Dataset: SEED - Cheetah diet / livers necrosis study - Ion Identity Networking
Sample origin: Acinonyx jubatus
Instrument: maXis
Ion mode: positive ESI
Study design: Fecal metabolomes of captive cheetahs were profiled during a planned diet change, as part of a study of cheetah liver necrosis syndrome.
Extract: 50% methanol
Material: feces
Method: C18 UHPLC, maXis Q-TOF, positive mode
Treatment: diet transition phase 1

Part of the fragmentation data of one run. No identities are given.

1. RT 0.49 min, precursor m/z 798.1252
(132.046,5) / (142.064,6) / (160.076,85) / (161.019,5) / (161.080,11) / (177.103,100) / (178.105,15) / (210.049,7) / (622.023,5)

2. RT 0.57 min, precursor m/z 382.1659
(84.960,10) / (138.023,5) / (156.034,14) / (174.044,7) / (184.029,98) / (185.031,6) / (192.055,3) / (202.040,100) / (203.044,7) / (220.050,33) / (221.053,3) / (283.097,15) / (284.099,2) / (301.107,4)

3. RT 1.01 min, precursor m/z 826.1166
(188.071,39) / (189.073,10) / (205.098,25) / (622.030,100) / (623.035,6) / (624.029,5)

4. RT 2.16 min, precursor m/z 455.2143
(116.070,10) / (122.061,3) / (179.082,4) / (195.078,60) / (196.079,9) / (223.071,100) / (224.073,15) / (294.146,18) / (322.141,7) / (323.142,5)

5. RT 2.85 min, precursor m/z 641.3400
(72.081,13) / (99.091,4) / (127.086,15) / (136.077,15) / (157.098,7) / (162.056,10) / (169.096,6) / (197.128,7) / (206.119,37) / (207.120,6) / (216.101,6) / (217.116,7) / (217.157,12) / (233.130,15) / (234.113,15) / (235.144,35) / (236.147,8) / (244.097,10) / (256.167,7) / (261.123,100) / (262.124,22) / (327.168,4) / (351.193,4) / (360.191,18) / (361.198,10) / (477.273,6) / (478.269,5) / (569.284,5) / (602.014,12)

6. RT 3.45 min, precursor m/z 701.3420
(86.098,6) / (104.054,17) / (131.064,3) / (136.077,3) / (146.063,5) / (159.060,20) / (162.057,5) / (189.070,10) / (201.070,5) / (219.112,5) / (220.134,41) / (221.140,5) / (222.095,4) / (225.159,9) / (245.187,23) / (246.189,4) / (248.078,4) / (248.129,21) / (249.132,8) / (265.103,3) / (267.115,39) / (268.117,4) / (269.113,4) / (275.141,8) / (276.070,5) / (293.095,100) / (294.101,19) / (295.090,3) / (302.153,10) / (349.212,3) / (406.179,25) / (407.183,8) / (408.178,3) / (537.270,6) / (555.280,10) / (644.006,3)

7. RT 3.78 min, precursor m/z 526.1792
(232.967,3) / (369.171,4) / (387.184,8) / (405.198,10) / (406.206,3) / (423.208,8) / (467.148,4) / (485.151,59) / (486.148,12) / (487.155,5) / (503.164,100) / (504.166,26) / (505.165,9) / (521.169,4)

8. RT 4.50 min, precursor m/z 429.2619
(427.247,14) / (429.262,100)

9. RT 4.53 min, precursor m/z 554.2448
(481.247,5) / (518.233,5) / (536.235,14) / (554.246,100)

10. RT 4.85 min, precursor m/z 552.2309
(136.924,7) / (147.116,6) / (175.147,6) / (303.132,6) / (393.208,11) / (394.214,5) / (395.226,76) / (396.228,27) / (411.213,11) / (413.238,100) / (414.243,28) / (426.321,9) / (429.226,6) / (431.244,50) / (432.252,11) / (491.178,8) / (493.194,78) / (494.197,25) / (495.197,11) / (509.178,7) / (511.203,80) / (512.209,23) / (513.213,8) / (527.187,7) / (549.341,7)

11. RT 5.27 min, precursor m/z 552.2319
(163.147,2) / (201.166,2) / (254.984,3) / (319.163,3) / (357.278,9) / (395.226,60) / (396.224,12) / (397.229,4) / (397.272,5) / (413.236,78) / (414.201,3) / (414.241,16) / (415.243,3) / (429.223,2) / (431.247,24) / (432.252,6) / (449.257,8) / (493.192,65) / (494.201,23) / (495.197,6) / (511.204,100) / (512.205,27) / (513.210,8) / (529.213,90) / (530.212,21) / (531.220,5) / (535.223,2) / (547.225,14) / (548.229,4) / (549.218,3)

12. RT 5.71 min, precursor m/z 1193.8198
(413.267,100) / (414.270,24) / (415.274,4) / (431.277,3) / (803.542,12) / (804.546,7)

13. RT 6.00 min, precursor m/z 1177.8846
(339.269,6) / (357.280,100) / (358.283,26) / (359.286,3) / (375.290,18) / (376.293,5) / (393.300,2) / (767.583,3) / (785.592,14) / (786.596,8) / (787.599,2)

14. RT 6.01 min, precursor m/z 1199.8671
(357.280,2) / (413.267,24) / (414.270,7) / (415.282,100) / (416.286,26) / (417.289,4) / (433.293,13) / (434.297,3) / (807.574,19) / (808.577,9) / (809.580,3)

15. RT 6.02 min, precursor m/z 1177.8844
(339.269,6) / (355.264,4) / (357.280,100) / (358.283,27) / (359.286,4) / (373.274,6) / (374.278,2) / (375.290,17) / (376.294,5) / (767.581,2) / (783.577,3) / (784.581,2) / (785.592,10) / (786.596,5)

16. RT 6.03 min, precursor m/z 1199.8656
(413.267,100) / (414.270,31) / (415.282,65) / (416.286,18) / (417.289,2) / (433.292,8) / (434.300,2) / (805.555,3) / (807.572,10) / (808.577,6)

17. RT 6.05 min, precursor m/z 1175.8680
(337.251,4) / (339.268,7) / (355.265,17) / (356.267,5) / (357.280,100) / (358.284,27) / (359.287,2) / (373.275,27) / (374.277,7) / (375.290,14) / (376.295,4) / (765.558,2) / (783.579,10) / (784.582,5) / (785.592,4)

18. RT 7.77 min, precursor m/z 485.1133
(485.112,100)

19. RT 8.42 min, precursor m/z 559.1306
(223.064,2) / (224.062,2) / (225.042,3) / (225.062,3) / (228.036,1) / (266.996,2) / (268.993,2) / (281.054,2) / (285.012,1) / (286.010,2) / (287.010,2) / (299.063,4) / (300.063,2) / (301.066,2) / (301.215,2) / (355.069,3) / (356.081,2) / (357.067,9) / (358.070,2) / (559.131,100)

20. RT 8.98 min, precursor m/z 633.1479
(73.048,3) / (223.065,6) / (224.066,1) / (225.050,5) / (226.044,2) / (227.039,2) / (267.004,1) / (268.998,3) / (283.257,2) / (285.011,2) / (287.007,4) / (299.065,3) / (301.058,3) / (311.295,1) / (341.017,2) / (343.018,1) / (355.066,6) / (356.068,6) / (357.067,16) / (358.067,3) / (359.061,2) / (361.023,2) / (372.105,2) / (373.096,3) / (633.150,100)

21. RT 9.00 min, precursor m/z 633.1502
(73.048,2) / (207.035,2) / (223.065,6) / (224.065,3) / (225.062,5) / (226.046,2) / (227.045,1) / (267.002,3) / (268.003,1) / (268.998,2) / (281.050,2) / (283.260,3) / (285.011,5) / (286.007,1) / (287.006,2) / (299.064,3) / (300.065,3) / (301.058,2) / (302.060,1) / (309.283,1) / (341.017,1) / (342.017,1) / (343.011,1) / (355.070,8) / (356.070,7) / (357.069,11) / (358.064,3) / (361.026,2) / (362.033,1) / (371.101,2) / (372.107,1) / (373.102,2) / (431.083,2) / (447.117,1) / (631.448,1) / (633.150,100)

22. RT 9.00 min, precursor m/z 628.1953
(73.047,7) / (149.045,5) / (167.057,6) / (207.032,3) / (223.064,34) / (224.065,14) / (225.043,18) / (226.043,3) / (267.002,20) / (267.998,5) / (268.975,3) / (281.050,19) / (282.048,4) / (285.010,29) / (286.012,9) / (287.008,6) / (297.080,5) / (299.062,30) / (300.062,12) / (301.062,4) / (341.021,11) / (342.015,3) / (343.011,3) / (355.070,100) / (356.071,38) / (357.069,20) / (358.066,3) / (359.027,19) / (360.030,7) / (361.029,4) / (371.102,21) / (372.101,9) / (373.106,5) / (429.090,7) / (430.091,3) / (445.119,4)

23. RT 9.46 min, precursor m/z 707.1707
(149.048,2) / (223.066,3) / (224.061,2) / (225.062,2) / (281.053,3) / (282.060,2) / (284.813,2) / (285.001,2) / (287.014,2) / (299.064,2) / (301.059,3) / (302.073,1) / (341.020,3) / (343.021,1) / (345.009,2) / (355.071,6) / (356.072,3) / (357.068,7) / (358.066,3) / (359.021,2) / (361.026,1) / (371.099,2) / (373.104,3) / (430.085,2) / (431.087,3) / (432.085,2) / (707.170,100)

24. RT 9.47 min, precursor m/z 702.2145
(149.047,5) / (167.055,7) / (209.034,4) / (223.065,40) / (224.065,10) / (225.053,13) / (226.067,5) / (267.004,7) / (267.996,5) / (281.052,15) / (282.057,5) / (285.011,15) / (286.006,6) / (297.082,16) / (299.061,34) / (300.059,12) / (301.059,5) / (341.016,19) / (342.021,7) / (343.013,6) / (355.071,100) / (356.071,48) / (357.068,20) / (359.028,31) / (360.028,14) / (361.028,7) / (371.102,21) / (372.107,8) / (373.081,5) / (415.042,5) / (429.090,39) / (430.088,19) / (431.086,8) / (445.117,8) / (446.118,5) / (447.120,6)

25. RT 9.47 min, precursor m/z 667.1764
(73.049,11) / (91.060,7) / (147.065,11) / (149.046,25) / (167.057,18) / (207.032,17) / (221.087,22) / (222.085,7) / (225.044,24) / (227.039,7) / (239.096,19) / (240.096,9) / (267.000,7) / (281.052,12) / (284.813,14) / (285.012,16) / (286.010,7) / (299.058,11) / (300.065,6) / (301.056,7) / (309.279,8) / (311.293,74) / (312.302,8) / (341.016,69) / (342.021,12) / (343.015,12) / (355.072,34) / (356.073,15) / (357.071,9) / (359.029,100) / (360.030,40) / (361.024,9) / (400.987,10) / (418.999,10) / (429.083,20) / (430.088,14)

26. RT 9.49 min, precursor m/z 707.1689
(73.048,2) / (149.043,1) / (223.063,3) / (224.064,1) / (225.055,2) / (227.038,1) / (266.999,2) / (268.003,1) / (268.996,1) / (281.052,1) / (282.050,2) / (283.050,1) / (285.011,1) / (286.011,1) / (287.007,1) / (299.062,4) / (300.064,1) / (301.061,2) / (341.010,1) / (343.020,1) / (355.069,4) / (356.073,4) / (357.068,5) / (358.068,3) / (359.028,1) / (360.025,2) / (361.026,3) / (362.024,1) / (371.098,2) / (372.102,1) / (373.098,2) / (429.089,1) / (431.095,1) / (432.085,1) / (447.121,1) / (707.169,100)

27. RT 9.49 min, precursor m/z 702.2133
(73.048,7) / (149.045,7) / (167.056,6) / (223.064,36) / (224.068,5) / (225.045,14) / (227.036,3) / (266.999,13) / (268.003,3) / (281.052,19) / (283.050,3) / (285.009,19) / (286.013,7) / (287.004,5) / (297.081,11) / (299.062,28) / (300.066,11) / (301.062,7) / (341.019,13) / (342.018,6) / (343.016,4) / (355.070,100) / (356.073,37) / (357.069,12) / (358.069,3) / (359.030,34) / (360.029,8) / (361.027,4) / (371.102,21) / (372.098,8) / (373.096,4) / (415.030,3) / (429.087,16) / (430.092,11) / (431.085,7) / (445.119,5)

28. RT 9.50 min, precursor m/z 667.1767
(73.048,7) / (147.067,14) / (149.045,24) / (150.048,8) / (167.056,23) / (207.033,29) / (221.085,39) / (225.044,34) / (226.045,7) / (239.094,21) / (266.999,32) / (281.051,16) / (283.261,11) / (284.817,8) / (285.011,29) / (287.011,7) / (299.059,35) / (309.277,16) / (311.296,99) / (312.299,16) / (341.017,83) / (342.019,28) / (343.013,7) / (355.073,40) / (356.070,22) / (357.070,9) / (359.029,100) / (360.030,39) / (361.024,29) / (400.986,8) / (429.088,27) / (430.087,12) / (431.089,9) / (441.297,8) / (475.000,8) / (664.614,8)

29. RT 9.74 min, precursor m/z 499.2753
(162.910,4) / (441.224,4) / (497.376,10) / (499.276,100)

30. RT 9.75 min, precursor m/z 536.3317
(80.951,3) / (184.891,7) / (223.061,4) / (225.045,6) / (253.043,62) / (254.049,7) / (266.999,4) / (281.294,12) / (282.280,78) / (283.283,16) / (299.306,16) / (300.308,7) / (308.110,3) / (309.105,77) / (310.107,13) / (311.284,4) / (318.788,4) / (355.071,9) / (363.171,8) / (365.170,100) / (366.169,18) / (381.807,6) / (383.175,7) / (401.717,3) / (421.229,19) / (471.794,4) / (499.276,31) / (500.279,4) / (533.373,4)
